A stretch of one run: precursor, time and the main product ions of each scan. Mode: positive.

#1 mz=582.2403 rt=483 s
MZ,int
386.1654,230
385.1633,795
367.1544,210
355.1484,166
315.1263,90
314.1149,178
280.1216,316
279.1232,999
261.1074,114
250.1046,112
249.1172,423
235.0950,371
233.1130,98
231.1059,97
220.1035,109
219.1028,892
205.0879,338
187.0774,155
181.0853,445
175.0743,495
145.0476,174
137.0586,278

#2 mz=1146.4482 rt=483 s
MZ,int
584.2634,62
583.2555,267
582.2535,999
404.1775,82
403.1744,229
386.1672,34
385.1662,107
280.1320,52
279.1217,366
235.0949,95
205.0900,21

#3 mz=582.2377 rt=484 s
MZ,int
386.1669,216
385.1624,961
367.1508,292
355.1494,293
314.1147,161
280.1271,204
279.1234,841
261.1120,131
250.1172,87
249.1108,545
235.0947,384
231.1027,216
220.1077,110
219.1012,999
205.0860,379
189.0893,100
187.0809,129
181.0868,282
175.0768,650
145.0476,177
137.0616,478
85.0316,99

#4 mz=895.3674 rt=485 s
MZ,int
475.1918,79
386.1953,43
329.1588,251
312.2044,73
312.1584,125
311.1474,999
293.1387,55
279.1213,49
167.1084,262
149.1006,79

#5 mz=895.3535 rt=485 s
MZ,int
475.2057,88
385.1642,50
370.1374,42
330.1759,69
329.1639,196
312.1537,171
311.1487,999
293.1434,151
279.1218,61
275.1153,43
235.1115,40
167.1075,165
149.0970,125
147.0629,48

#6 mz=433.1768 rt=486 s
MZ,int
397.1698,94
366.1367,122
365.1300,194
357.1312,115
345.1274,302
344.1278,934
329.1026,143
279.1263,94
261.1095,149
249.1106,149
247.1000,77
235.1002,91
231.1029,366
220.1064,166
219.1005,999
217.0849,281
205.0863,262
204.0770,299
187.0763,82
181.0859,459
173.0586,134
167.0706,449

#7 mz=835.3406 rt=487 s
MZ,int
433.1861,91
416.1790,80
415.1752,391
404.1720,34
403.1826,70
397.1613,50
386.1666,72
385.1633,309
345.1216,53
344.1274,49
280.1242,165
279.1219,999
265.1090,187
261.1107,52
250.1137,40
249.1128,125
236.0931,51
235.0995,125
219.1004,264
205.0822,208
167.0684,41
137.0551,54

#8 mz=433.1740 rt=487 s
MZ,int
397.1620,126
366.1424,121
365.1440,52
357.1343,100
345.1285,183
344.1255,680
329.1014,156
279.1227,90
261.1121,117
249.1113,118
233.1162,74
231.1011,296
220.1023,158
219.1015,999
217.0854,120
205.0850,229
204.0774,209
202.1007,58
187.0762,54
181.0851,387
173.0592,122
167.0703,378

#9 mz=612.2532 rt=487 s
MZ,int
416.1823,64
415.1725,344
397.1696,153
385.1602,71
344.1227,168
280.1185,124
279.1241,811
266.1146,71
265.1081,296
261.1188,75
250.1147,129
249.1129,387
235.1013,122
231.0970,132
220.1082,136
219.0997,999
217.0880,135
206.0862,87
205.0881,451
181.0882,254
180.0900,130
167.0712,135

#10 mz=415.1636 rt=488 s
MZ,int
397.1627,318
382.1425,216
370.1440,195
367.1267,237
366.1442,490
365.1367,277
355.1482,243
354.1460,349
351.1190,280
345.1307,611
344.1248,691
330.1104,313
329.0989,225
314.1140,525
231.1024,531
219.1026,308
217.0868,241
209.0804,196
205.0857,634
181.0851,823
167.0703,999
166.0606,210

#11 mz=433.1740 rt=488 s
MZ,int
397.1638,132
366.1443,122
365.1387,54
357.1327,112
345.1299,200
344.1241,879
329.0988,160
279.1233,75
261.1100,174
249.1111,111
233.1182,78
232.1068,53
231.1019,310
220.1043,141
219.1012,999
217.0860,141
205.0856,234
204.0779,199
190.0638,52
181.0861,322
173.0602,117
167.0712,378

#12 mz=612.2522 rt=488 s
MZ,int
416.1780,174
415.1780,580
397.1688,159
385.1672,98
344.1250,161
280.1247,146
279.1218,946
265.1085,280
249.1121,450
235.0918,255
231.1034,184
220.1076,213
219.1027,999
217.0853,179
206.0883,125
205.0881,433
204.0727,88
181.0866,169
180.0886,168
167.0705,215
163.0576,89
145.0457,119

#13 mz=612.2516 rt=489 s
MZ,int
416.1797,133
415.1734,432
397.1588,228
385.1533,77
344.1285,169
280.1261,148
279.1222,999
265.1068,118
261.1064,67
250.1148,74
249.1100,424
247.1003,92
235.0987,179
231.1008,89
220.1045,182
219.1026,910
206.0890,103
205.0867,404
181.0892,144
180.0882,67
167.0717,146
145.0560,79

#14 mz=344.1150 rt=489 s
MZ,int
331.1075,75
330.1018,328
329.1037,999
315.0768,60
314.1736,57
314.0732,105
302.1081,63
301.1017,269
300.1043,105
299.0813,195
297.0734,62
286.0747,175
284.0995,102
283.1033,115
271.0917,61
270.0778,74
269.0856,115
242.1027,123
241.0901,137
239.0760,74
189.1084,75
181.0856,57

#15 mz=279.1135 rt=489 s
MZ,int
232.1041,125
231.1026,734
220.1077,123
219.1026,829
218.0958,69
217.0885,30
216.0792,34
205.0821,87
204.0782,991
203.0685,31
202.1003,62
201.0565,30
198.0689,51
190.0885,38
189.0884,268
189.0556,173
188.0828,999
187.0767,64
174.0661,32
173.0601,88
159.0801,68
145.0660,148

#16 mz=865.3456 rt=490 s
MZ,int
434.1852,58
433.2582,38
433.1825,231
416.1780,237
415.1740,923
397.1675,89
385.1692,40
383.1483,32
345.1313,44
344.1249,199
281.1230,32
280.1248,141
279.1223,999
266.1072,53
265.1066,239
250.1208,32
249.1115,171
235.0954,112
219.1016,214
205.0841,119
181.0858,44
167.0722,38

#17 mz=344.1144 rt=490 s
MZ,int
331.1087,70
330.1836,53
330.0979,252
329.1026,999
315.1139,68
315.0831,59
314.1095,80
302.1123,124
301.1108,280
299.0584,56
287.0989,65
286.0803,97
285.1067,136
283.0968,205
272.0655,53
270.0694,64
269.0734,130
241.0882,111
170.0798,57
86.0277,51

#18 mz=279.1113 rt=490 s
MZ,int
249.1128,44
232.1027,84
231.1025,615
220.1062,92
219.1012,845
218.0944,87
216.0787,31
205.0843,129
204.0785,991
203.0711,54
202.0984,56
201.0540,29
198.0685,62
189.0886,238
189.0546,169
188.0828,999
187.0755,66
173.0597,62
159.0787,67
146.0685,23
145.0648,162
144.0594,25

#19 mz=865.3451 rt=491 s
MZ,int
434.1872,56
433.1830,234
417.1758,27
416.1769,258
415.1739,926
397.1630,96
385.1592,35
383.1481,45
345.1303,47
344.1254,186
280.1262,141
279.1224,999
266.1072,54
265.1060,246
250.1162,27
249.1112,200
235.0968,99
220.1042,34
219.0998,248
205.0865,139
181.0865,63
167.0688,45

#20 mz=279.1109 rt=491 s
MZ,int
232.1037,114
231.1008,502
220.1029,97
219.1004,697
218.0931,75
205.0801,118
204.0779,948
203.0708,55
202.0998,59
201.0529,55
198.0681,43
190.0906,29
190.0571,30
189.0866,167
189.0571,157
188.0832,999
187.0769,73
175.0729,31
173.0570,76
159.0790,124
146.0672,37
145.0644,157

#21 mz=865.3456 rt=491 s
MZ,int
434.1857,56
433.1861,264
416.1760,229
415.1736,999
397.1647,81
385.1682,40
383.1519,34
345.1314,54
344.1229,218
280.1266,167
279.1218,946
266.1136,53
265.1069,266
261.1081,40
249.1111,162
235.0952,132
231.1004,42
220.1044,37
219.0997,244
205.0861,94
181.0862,50
167.0698,47

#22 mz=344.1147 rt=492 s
MZ,int
330.1034,238
329.0994,999
314.1579,65
311.1225,52
311.0609,52
302.1072,81
301.1020,195
300.0916,58
299.0865,93
286.0800,96
285.0840,60
284.0920,65
283.1006,129
269.0739,58
255.0927,56
241.0911,137

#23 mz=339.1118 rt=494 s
MZ,int
321.1198,146
291.1005,244
290.0874,156
289.0844,379
277.0780,143
269.0943,161
268.0739,299
263.1026,316
261.0878,221
259.0714,189
237.0544,221
231.0843,211
209.0605,169
203.0830,172
189.0887,171
187.0726,387
185.0592,147
175.0784,162
157.0667,219
138.0631,133
137.0595,999
135.0448,707

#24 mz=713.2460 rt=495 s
MZ,int
340.1294,57
339.1243,301
321.1085,176
309.1131,59
236.0968,45
235.0972,241
234.0867,76
233.0816,999
217.0842,34
206.0894,36
205.0868,216
204.0724,75
203.0711,516
189.0928,45
187.0755,65
185.0606,75
175.0749,256
174.0600,44
173.0599,367
149.0598,45
137.0594,189
135.0433,174

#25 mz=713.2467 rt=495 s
MZ,int
340.1280,48
339.1215,341
321.1099,154
309.1122,98
236.1003,54
235.0958,357
234.0865,109
233.0813,999
217.0856,47
205.0850,221
204.0705,93
203.0701,556
187.0775,140
185.0584,94
176.0799,43
175.0757,267
174.0619,71
173.0611,371
153.0567,43
151.0368,47
137.0590,296
135.0455,176

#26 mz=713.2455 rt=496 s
MZ,int
340.1281,94
339.1814,72
339.1229,290
321.1198,61
309.1158,59
236.0986,53
235.0956,253
234.0810,131
233.0812,999
205.0874,204
204.0731,64
203.0691,434
189.0932,38
187.0774,109
185.0591,57
175.0743,233
174.0613,60
173.0596,384
153.0525,60
149.0613,42
137.0592,260
135.0433,207

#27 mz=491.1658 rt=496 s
MZ,int
293.1294,29
205.0573,28
173.1124,23
168.0778,43
167.0693,711
163.0686,22
150.0652,104
149.0596,999
145.0503,65
131.0828,26
131.0488,41
127.0425,61
122.0667,23
121.1038,41
121.0669,161
99.0471,44
93.0697,56
91.0525,30
85.0301,88
81.0689,30
81.0316,32
77.0378,28

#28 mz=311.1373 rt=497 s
MZ,int
311.1393,48
167.1063,90
150.1019,73
149.0969,999
131.0853,84
127.0404,66
121.1022,362
111.0510,65
107.0832,48
107.0511,59
97.0284,156
95.0883,44
94.0776,53
93.0696,729
93.0347,57
91.0513,86
85.0278,72
81.0667,62
81.0328,110
79.0537,212
69.0319,89
67.0538,62

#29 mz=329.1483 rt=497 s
MZ,int
293.1392,38
167.1061,92
167.0652,101
150.1014,139
149.0958,999
127.0403,36
125.0576,57
121.1010,393
121.0656,49
111.0447,108
109.0272,62
105.0667,26
99.0442,29
97.0287,108
95.0860,28
93.0693,238
93.0319,77
85.0284,162
81.0686,113
81.0325,91
79.0517,122
69.0330,84

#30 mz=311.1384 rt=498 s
MZ,int
167.1080,76
150.1000,92
149.0957,999
131.0872,53
127.0383,62
125.0585,58
122.1064,43
121.1014,524
111.0448,69
109.0273,57
107.0499,95
99.0421,78
97.0263,130
94.0737,66
93.0697,752
93.0334,58
91.0553,112
85.0310,89
81.0323,141
79.0553,267
77.0365,52
69.0331,93

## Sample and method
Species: Eremophila macdonnellii
Instrument: micrOTOF-Q II
Run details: setting: eremean; material: leaf extract; phylogenetic clade: h
Dataset: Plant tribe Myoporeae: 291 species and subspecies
